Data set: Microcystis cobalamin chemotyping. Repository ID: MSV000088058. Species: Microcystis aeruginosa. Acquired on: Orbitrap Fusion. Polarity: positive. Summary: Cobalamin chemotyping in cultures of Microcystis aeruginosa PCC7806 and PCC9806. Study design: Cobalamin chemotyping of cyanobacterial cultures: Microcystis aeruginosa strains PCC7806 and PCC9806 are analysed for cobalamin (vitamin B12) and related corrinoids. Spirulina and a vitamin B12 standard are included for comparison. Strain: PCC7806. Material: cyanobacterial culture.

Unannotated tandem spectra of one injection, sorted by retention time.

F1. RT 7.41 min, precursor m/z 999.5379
strong (>30%): 134.096 370.211
medium (5-30%): 136.075 181.134 279.171 297.143 315.153 460.207 478.219 747.475 865.428
weak (<5%): 209.128 217.160 236.239 280.111 428.389 432.207 591.261 634.066 658.787 686.320

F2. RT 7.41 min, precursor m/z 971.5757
strong (>30%): 953.561
medium (5-30%): 84.081 134.096 143.118 226.154 240.170 258.148 272.163 370.211 453.270 467.285 661.392 675.406 726.445 740.458 822.471 836.487
weak (<5%): 86.096 175.002 181.132 223.143 240.147 297.141 300.703 331.881 425.277 565.336 609.624 670.433 854.493

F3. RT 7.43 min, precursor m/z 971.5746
strong (>30%): 467.286 953.563
medium (5-30%): 84.081 134.096 143.117 226.155 240.171 258.148 370.211 439.292 453.268 609.373 675.406 726.445 836.484 971.565
weak (<5%): 77.872 240.147 311.159 343.107 448.292 449.275 579.346 747.520 747.633 768.335 920.957

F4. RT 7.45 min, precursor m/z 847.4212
strong (>30%): 136.075 297.144 460.207
medium (5-30%): 134.096 219.113 247.107 258.148 432.213 573.255
weak (<5%): 86.060 181.134 199.071 209.128 277.117 360.156 370.212 414.202 747.490 847.429

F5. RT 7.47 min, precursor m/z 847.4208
strong (>30%): 136.075 297.144 460.207
medium (5-30%): 134.096 219.113 247.107 258.148 414.201 432.214 573.251
weak (<5%): 86.060 181.133 199.071 209.128 277.117 360.154 370.211 442.194 747.566 847.421

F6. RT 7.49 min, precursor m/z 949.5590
strong (>30%): 134.096 370.211
medium (5-30%): 86.097 209.128 297.143 315.155 410.228 428.238 815.453
weak (<5%): 74.061 181.133 258.148 279.169 382.233 400.243 541.287

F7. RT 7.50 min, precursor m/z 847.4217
strong (>30%): 136.075 258.148 297.144 460.207
medium (5-30%): 74.061 134.096 136.112 181.134 192.102 219.112 247.107 315.153 432.213
weak (<5%): 153.138 180.101 199.071 209.128 237.122 265.120 344.196 360.153 370.213 414.198 573.252 694.542 746.092 749.677

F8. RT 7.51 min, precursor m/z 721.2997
strong (>30%): 120.081 130.065 354.144
medium (5-30%): 160.042 188.037 205.064 219.149 247.143 501.212
weak (<5%): 72.081 221.094 237.086 243.113 271.106 412.132 475.164 693.303

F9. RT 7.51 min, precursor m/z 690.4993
strong (>30%): 59.050 89.060 103.076 117.091 133.086 575.503
medium (5-30%): 55.055 57.034 57.071 67.055 69.070 71.086 73.029 73.065 75.044 81.070 83.086 87.044 95.086 97.101 99.081 101.060 109.101 111.117 115.075 123.117 147.101 161.117 173.117 175.132 177.111 191.127 219.159
weak (<5%): 155.009 159.101 363.025

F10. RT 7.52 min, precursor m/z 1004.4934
strong (>30%): 986.483 1004.491
medium (5-30%): 726.330 744.346 773.391 791.391 887.417
weak (<5%): 110.993 141.892 256.032 285.838 381.158 531.249 542.408 576.296 643.328 698.327 708.324 731.579 747.352 747.469 752.226 869.398 986.663

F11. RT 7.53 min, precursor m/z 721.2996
strong (>30%): 120.081 130.065 354.143
medium (5-30%): 160.042 205.064 501.211
weak (<5%): 72.081 80.024 149.097 166.967 173.996 184.074 188.037 237.087 243.112 247.144 535.231 601.512 610.310 612.201

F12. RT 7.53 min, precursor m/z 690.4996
strong (>30%): 59.050 89.060 103.075 575.503
medium (5-30%): 57.034 57.070 75.044 81.070 83.086 95.086 97.101 99.081 101.060 115.075 117.091 133.086 147.101 155.010 161.117 173.117 175.132 177.112 205.143 219.158 239.237 241.091
weak (<5%): 69.071 71.086 73.029 87.044 91.057 109.101 123.116 133.101 433.080 670.430
